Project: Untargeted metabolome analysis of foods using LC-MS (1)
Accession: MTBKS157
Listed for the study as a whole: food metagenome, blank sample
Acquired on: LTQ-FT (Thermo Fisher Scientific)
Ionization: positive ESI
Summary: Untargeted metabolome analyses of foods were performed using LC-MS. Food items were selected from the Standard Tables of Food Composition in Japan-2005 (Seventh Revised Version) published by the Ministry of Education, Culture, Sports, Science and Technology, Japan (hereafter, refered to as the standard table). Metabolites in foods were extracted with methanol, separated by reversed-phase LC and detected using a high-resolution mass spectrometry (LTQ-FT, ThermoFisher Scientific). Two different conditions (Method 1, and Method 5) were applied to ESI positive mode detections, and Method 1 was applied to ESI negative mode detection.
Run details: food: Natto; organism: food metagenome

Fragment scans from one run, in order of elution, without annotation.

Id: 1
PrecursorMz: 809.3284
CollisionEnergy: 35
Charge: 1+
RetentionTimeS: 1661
| ProductMz | RelativeIntensity |
| ----- | ----- |
| 792.3687 | 1143 |
| 791.3352 | 10000 |
| 774.3525 | 739 |
| 773.3510 | 1732 |
| 755.4117 | 615 |
| 662.3492 | 2529 |
| 646.2634 | 600 |
| 644.3585 | 3276 |
| 627.3116 | 797 |
| 569.1151 | 870 |
| 545.1321 | 1357 |
| 541.2733 | 628 |
| 430.2928 | 1937 |
| 373.2599 | 1680 |

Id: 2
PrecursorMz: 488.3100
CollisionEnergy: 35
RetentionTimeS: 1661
| ProductMz | RelativeIntensity |
| ----- | ----- |
| 478.7977 | 1043 |
| 471.3788 | 1409 |
| 470.3200 | 6987 |
| 469.2263 | 1886 |
| 453.5134 | 768 |
| 452.4037 | 2335 |
| 389.2703 | 1599 |
| 375.3389 | 1058 |
| 357.2613 | 3979 |
| 318.2609 | 4568 |
| 317.2242 | 7974 |
| 260.2705 | 10000 |
| 243.1555 | 851 |
| 229.1090 | 1436 |

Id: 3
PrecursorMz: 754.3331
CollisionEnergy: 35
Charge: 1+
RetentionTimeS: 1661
| ProductMz | RelativeIntensity |
| ----- | ----- |
| 737.4408 | 737 |
| 736.4241 | 1176 |
| 718.4589 | 280 |
| 639.3764 | 2715 |
| 526.3550 | 10000 |
| 508.3500 | 663 |
| 389.3580 | 282 |
| 371.3095 | 602 |
| 243.2346 | 234 |

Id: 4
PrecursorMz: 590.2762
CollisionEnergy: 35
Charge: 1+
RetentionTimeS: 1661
| ProductMz | RelativeIntensity |
| ----- | ----- |
| 573.3145 | 2124 |
| 572.3448 | 10000 |
| 571.3278 | 1515 |
| 555.3336 | 1160 |
| 554.4027 | 1182 |
| 509.3602 | 395 |
| 459.3288 | 1921 |
| 458.3553 | 1469 |
| 442.2434 | 3684 |
| 441.3823 | 1105 |
| 414.1585 | 735 |
| 396.1981 | 471 |
| 388.3058 | 414 |
| 371.1120 | 625 |

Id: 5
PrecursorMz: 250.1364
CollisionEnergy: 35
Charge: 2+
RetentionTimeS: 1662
| ProductMz | RelativeIntensity |
| ----- | ----- |
| 352.2648 | 919 |
| 236.1668 | 242 |
| 235.1492 | 10000 |
| 220.1943 | 246 |
| 219.1677 | 9683 |
| 155.9698 | 836 |
| 119.9198 | 444 |

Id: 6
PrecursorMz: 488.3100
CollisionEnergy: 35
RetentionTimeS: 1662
| ProductMz | RelativeIntensity |
| ----- | ----- |
| 478.9637 | 1000 |
| 471.4252 | 1002 |
| 470.3960 | 6714 |
| 469.6823 | 2522 |
| 453.4093 | 1470 |
| 452.3517 | 1829 |
| 389.3605 | 1214 |
| 357.2314 | 4250 |
| 339.3387 | 1028 |
| 318.2606 | 5854 |
| 317.1734 | 4692 |
| 260.1927 | 10000 |
| 243.1156 | 1002 |
| 229.0456 | 1178 |

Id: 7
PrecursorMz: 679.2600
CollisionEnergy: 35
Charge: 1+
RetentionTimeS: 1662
| ProductMz | RelativeIntensity |
| ----- | ----- |
| 661.3624 | 10000 |
| 660.5280 | 2430 |
| 643.3903 | 2617 |
| 530.3410 | 1693 |
| 514.3115 | 1122 |
| 512.3028 | 1172 |
| 508.2639 | 1180 |
| 433.2091 | 8345 |
| 432.1538 | 4492 |
| 415.2421 | 5020 |
| 414.3244 | 1429 |
| 397.1376 | 1261 |
| 348.0947 | 1685 |
| 247.1490 | 1494 |

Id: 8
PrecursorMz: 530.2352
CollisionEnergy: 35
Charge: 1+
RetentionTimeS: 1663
| ProductMz | RelativeIntensity |
| ----- | ----- |
| 521.4269 | 619 |
| 520.7023 | 1387 |
| 513.3937 | 2013 |
| 512.4254 | 3054 |
| 511.3129 | 2308 |
| 493.9901 | 423 |
| 417.3969 | 426 |
| 400.4400 | 507 |
| 332.2923 | 848 |
| 331.2251 | 5322 |
| 301.0529 | 764 |
| 244.0120 | 697 |
| 230.1029 | 10000 |
| 213.1927 | 431 |

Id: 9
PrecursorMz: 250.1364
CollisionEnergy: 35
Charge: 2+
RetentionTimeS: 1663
| ProductMz | RelativeIntensity |
| ----- | ----- |
| 352.2531 | 1097 |
| 235.1046 | 8936 |
| 220.1233 | 242 |
| 219.0942 | 10000 |
| 156.1072 | 627 |
| 120.1009 | 296 |

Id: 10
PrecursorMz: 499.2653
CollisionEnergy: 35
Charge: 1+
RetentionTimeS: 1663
| ProductMz | RelativeIntensity |
| ----- | ----- |
| 489.3370 | 218 |
| 481.3221 | 594 |
| 253.1086 | 10000 |
| 235.1473 | 5151 |

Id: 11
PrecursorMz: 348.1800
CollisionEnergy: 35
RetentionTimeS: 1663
| ProductMz | RelativeIntensity |
| ----- | ----- |
| 339.2437 | 1906 |
| 337.0549 | 540 |
| 335.8194 | 512 |
| 335.2140 | 278 |
| 331.2494 | 203 |
| 330.1935 | 1892 |
| 281.0469 | 705 |
| 280.2137 | 602 |
| 253.1364 | 457 |
| 246.9834 | 326 |
| 216.9747 | 10000 |
| 199.1307 | 489 |
| 197.1458 | 208 |
| 189.0640 | 609 |

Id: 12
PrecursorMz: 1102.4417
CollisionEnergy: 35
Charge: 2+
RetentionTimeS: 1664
| ProductMz | RelativeIntensity |
| ----- | ----- |
| 1998.7644 | 2137 |
| 1996.9777 | 3123 |
| 1989.2037 | 1974 |
| 1983.5339 | 5029 |
| 1972.2408 | 3857 |
| 1965.9825 | 3125 |
| 1960.3097 | 2993 |
| 1958.6086 | 10000 |
| 1955.0422 | 2947 |
| 1953.8370 | 7251 |
| 1916.3739 | 4175 |
| 1905.8119 | 6460 |
| 1897.4822 | 3530 |
| 1831.0500 | 2247 |

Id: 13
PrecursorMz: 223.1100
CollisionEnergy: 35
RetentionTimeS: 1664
| ProductMz | RelativeIntensity |
| ----- | ----- |
| 206.0848 | 360 |
| 119.9081 | 10000 |

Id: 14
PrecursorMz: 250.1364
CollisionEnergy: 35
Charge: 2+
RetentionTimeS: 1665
| ProductMz | RelativeIntensity |
| ----- | ----- |
| 352.2309 | 1027 |
| 235.1269 | 9541 |
| 220.1699 | 221 |
| 219.0901 | 10000 |
| 156.0491 | 729 |
| 120.0333 | 348 |
| 110.0540 | 218 |

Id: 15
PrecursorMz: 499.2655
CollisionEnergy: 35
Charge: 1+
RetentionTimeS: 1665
| ProductMz | RelativeIntensity |
| ----- | ----- |
| 481.3533 | 745 |
| 344.0854 | 246 |
| 253.1665 | 10000 |
| 235.1250 | 5981 |
| 155.9443 | 241 |

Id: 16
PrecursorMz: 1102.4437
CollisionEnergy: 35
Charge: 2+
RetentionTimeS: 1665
| ProductMz | RelativeIntensity |
| ----- | ----- |
| 1999.5367 | 10000 |
| 1993.5706 | 1880 |
| 1987.6715 | 1290 |
| 1985.4752 | 1609 |
| 1979.7438 | 1763 |
| 1976.6515 | 5620 |
| 1974.6213 | 3909 |
| 1949.6176 | 1995 |
| 1947.5709 | 9453 |
| 1895.9279 | 6040 |
| 1885.1790 | 1318 |
| 1881.9426 | 2181 |
| 1865.4218 | 3643 |
| 1817.7423 | 1942 |

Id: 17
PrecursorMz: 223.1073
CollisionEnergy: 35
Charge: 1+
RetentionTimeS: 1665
| ProductMz | RelativeIntensity |
| ----- | ----- |
| 206.0834 | 395 |
| 119.9450 | 10000 |

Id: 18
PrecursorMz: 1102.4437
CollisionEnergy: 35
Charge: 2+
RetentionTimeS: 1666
| ProductMz | RelativeIntensity |
| ----- | ----- |
| 1990.0782 | 484 |
| 1977.5096 | 1844 |
| 1973.4132 | 412 |
| 1971.2273 | 533 |
| 1969.2302 | 663 |
| 1963.5587 | 463 |
| 1962.5677 | 1447 |
| 1954.0828 | 751 |
| 1946.5535 | 480 |
| 1939.4750 | 10000 |
| 1869.8752 | 797 |
| 1833.9159 | 580 |
| 1085.5903 | 408 |
| 1013.5320 | 374 |

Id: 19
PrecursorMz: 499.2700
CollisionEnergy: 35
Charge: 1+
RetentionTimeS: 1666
| ProductMz | RelativeIntensity |
| ----- | ----- |
| 490.4912 | 226 |
| 481.2455 | 750 |
| 253.1662 | 10000 |
| 235.1113 | 5386 |
| 156.1087 | 242 |

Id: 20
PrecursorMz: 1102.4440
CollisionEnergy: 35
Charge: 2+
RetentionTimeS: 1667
| ProductMz | RelativeIntensity |
| ----- | ----- |
| 1999.0090 | 2224 |
| 1986.7982 | 4336 |
| 1982.9540 | 10000 |
| 1971.9635 | 8867 |
| 1968.1173 | 5830 |
| 1961.6136 | 5391 |
| 1953.0634 | 3647 |
| 1951.9934 | 2174 |
| 1940.9733 | 6201 |
| 1881.8953 | 2979 |
| 1870.1908 | 3899 |
| 1869.4490 | 5771 |
| 1786.0936 | 2090 |
| 1084.5754 | 1681 |

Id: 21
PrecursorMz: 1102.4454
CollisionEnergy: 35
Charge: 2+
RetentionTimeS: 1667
| ProductMz | RelativeIntensity |
| ----- | ----- |
| 1999.3690 | 5488 |
| 1995.5450 | 2703 |
| 1992.7551 | 1763 |
| 1988.5126 | 2485 |
| 1982.7976 | 4285 |
| 1967.3051 | 10000 |
| 1955.9137 | 7280 |
| 1940.0961 | 1711 |
| 1889.2220 | 1354 |
| 1875.9325 | 9224 |
| 1859.5028 | 1244 |
| 1847.9659 | 1422 |
| 1813.2626 | 6235 |
| 1799.0559 | 1477 |

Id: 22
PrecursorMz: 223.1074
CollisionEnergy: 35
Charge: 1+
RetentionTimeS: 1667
| ProductMz | RelativeIntensity |
| ----- | ----- |
| 206.0540 | 390 |
| 119.9491 | 10000 |

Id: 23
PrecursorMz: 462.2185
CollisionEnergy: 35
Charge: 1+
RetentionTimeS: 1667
| ProductMz | RelativeIntensity |
| ----- | ----- |
| 444.2116 | 9399 |
| 443.2039 | 2135 |
| 426.2125 | 2272 |
| 334.1803 | 687 |
| 331.0376 | 10000 |
| 318.0282 | 666 |
| 316.2259 | 550 |
| 313.1263 | 1783 |
| 302.9497 | 553 |
| 260.1675 | 635 |
| 247.1320 | 640 |
| 244.1176 | 537 |
| 187.0072 | 641 |
| 159.0908 | 1714 |

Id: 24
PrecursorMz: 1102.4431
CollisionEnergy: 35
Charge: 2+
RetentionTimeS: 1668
| ProductMz | RelativeIntensity |
| ----- | ----- |
| 1997.9154 | 10000 |
| 1996.2244 | 1658 |
| 1994.2434 | 1403 |
| 1990.0782 | 2571 |
| 1984.6031 | 1466 |
| 1983.3971 | 2737 |
| 1981.5865 | 4385 |
| 1969.0629 | 5361 |
| 1967.6682 | 4243 |
| 1964.7463 | 1888 |
| 1955.4073 | 1327 |
| 1950.3947 | 1810 |
| 1916.2321 | 2761 |
| 1887.9148 | 1776 |

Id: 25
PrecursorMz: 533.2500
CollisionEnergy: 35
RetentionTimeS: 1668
| ProductMz | RelativeIntensity |
| ----- | ----- |
| 524.3288 | 2520 |
| 515.3258 | 10000 |
| 514.5105 | 1059 |
| 497.2708 | 1111 |
| 480.6864 | 876 |
| 433.4041 | 1729 |
| 432.4379 | 2051 |
| 405.2764 | 1288 |
| 402.1752 | 5078 |
| 384.2490 | 3013 |
| 376.8971 | 1648 |
| 334.2209 | 1126 |
| 316.0832 | 913 |
| 315.1518 | 1105 |

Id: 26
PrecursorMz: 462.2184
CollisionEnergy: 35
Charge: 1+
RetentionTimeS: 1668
| ProductMz | RelativeIntensity |
| ----- | ----- |
| 453.4772 | 538 |
| 444.2350 | 8853 |
| 443.2570 | 4226 |
| 426.2435 | 2341 |
| 416.2132 | 566 |
| 334.2170 | 842 |
| 331.1379 | 10000 |
| 318.2296 | 1031 |
| 313.0952 | 1838 |
| 303.1985 | 637 |
| 260.1950 | 571 |
| 249.1046 | 1041 |
| 186.9188 | 692 |
| 159.0411 | 1531 |

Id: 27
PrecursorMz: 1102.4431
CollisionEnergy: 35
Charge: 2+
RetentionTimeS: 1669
| ProductMz | RelativeIntensity |
| ----- | ----- |
| 1999.6107 | 10000 |
| 1997.3749 | 740 |
| 1996.4041 | 660 |
| 1993.4460 | 3936 |
| 1991.1041 | 1183 |
| 1983.7286 | 1776 |
| 1980.1110 | 1208 |
| 1968.0681 | 1147 |
| 1957.0040 | 770 |
| 1946.8835 | 3323 |
| 1945.4965 | 632 |
| 1931.9816 | 8857 |
| 1871.7942 | 492 |
| 1085.6105 | 929 |

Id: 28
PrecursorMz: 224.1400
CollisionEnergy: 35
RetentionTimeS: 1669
| ProductMz | RelativeIntensity |
| ----- | ----- |
| 207.1310 | 2683 |
| 206.0653 | 429 |
| 179.0711 | 1348 |
| 178.0444 | 10000 |
| 163.1066 | 245 |
| 161.0426 | 477 |
| 135.0285 | 382 |
| 120.9799 | 876 |
| 120.0243 | 334 |

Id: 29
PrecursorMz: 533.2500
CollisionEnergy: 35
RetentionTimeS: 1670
| ProductMz | RelativeIntensity |
| ----- | ----- |
| 524.4734 | 4084 |
| 515.2269 | 10000 |
| 497.3559 | 980 |
| 454.5249 | 698 |
| 433.3746 | 1520 |
| 432.4020 | 2378 |
| 405.2599 | 1365 |
| 402.3279 | 4866 |
| 384.2144 | 2432 |
| 376.8281 | 1793 |
| 367.8110 | 1001 |
| 334.1046 | 990 |
| 316.2093 | 864 |
| 315.2026 | 1477 |

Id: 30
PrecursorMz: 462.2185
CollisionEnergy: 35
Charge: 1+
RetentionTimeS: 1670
| ProductMz | RelativeIntensity |
| ----- | ----- |
| 444.3463 | 7871 |
| 443.4503 | 3262 |
| 426.1748 | 2598 |
| 416.3255 | 446 |
| 334.2130 | 686 |
| 331.0890 | 10000 |
| 318.1097 | 673 |
| 316.1433 | 560 |
| 313.2278 | 1539 |
| 303.1210 | 528 |
| 260.1490 | 505 |
| 249.1920 | 600 |
| 186.9046 | 622 |
| 159.0484 | 1501 |
